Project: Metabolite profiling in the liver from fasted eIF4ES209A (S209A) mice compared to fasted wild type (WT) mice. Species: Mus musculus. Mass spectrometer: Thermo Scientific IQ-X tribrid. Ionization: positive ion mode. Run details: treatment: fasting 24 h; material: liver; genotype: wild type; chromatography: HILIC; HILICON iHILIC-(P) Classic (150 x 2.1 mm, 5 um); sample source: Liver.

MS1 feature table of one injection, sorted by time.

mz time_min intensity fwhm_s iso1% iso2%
400.245 6.85 8.3e4 9 - -
220.093 6.85 6.5e4 11 - -
257.150 6.85 6.4e4 18 - -
722.533 6.85 6.4e4 5 - -
342.168 6.85 6.3e4 9 - -
134.027 6.85 6.0e4 8 - -
349.151 6.85 5.5e4 8 - -
123.040 6.85 5.3e4 20 - -
722.700 6.85 4.2e4 14 - -
358.163 6.85 3.9e4 6 - -
229.118 6.87 5.4e5 21 - -
234.077 6.87 5.3e5 29 - -
286.140 6.87 4.4e5 9 12 -
359.204 6.87 4.0e5 8 - -
190.108 6.87 3.9e5 20 7 -
95.060 6.87 3.0e5 23 - -
111.055 6.87 2.4e5 23 - -
112.087 6.87 2.3e5 21 - -
306.155 6.87 2.2e5 9 - -
429.156 6.87 2.0e5 8 - -
76.039 6.87 1.8e5 8 - -
206.140 6.87 1.6e5 24 - -
272.113 6.87 1.5e5 6 - -
318.166 6.87 1.5e5 6 - -
389.240 6.87 1.5e5 8 - -
282.101 6.87 1.1e5 6 - -
202.180 6.87 1.1e5 23 - -
172.097 6.87 1.1e5 9 - -
265.085 6.87 1.1e5 8 - -
485.199 6.87 9.7e4 6 - -
344.089 6.87 9.5e4 6 - -
312.106 6.87 9.0e4 6 - -
212.084 6.87 9.0e4 33 - -
112.051 6.87 8.6e4 23 - -
374.158 6.87 8.4e4 8 - -
312.193 6.87 8.2e4 24 - -
189.114 6.87 8.1e4 21 - -
186.124 6.87 7.8e4 20 - -
204.098 6.87 7.8e4 9 - -
332.146 6.87 7.4e4 18 - -
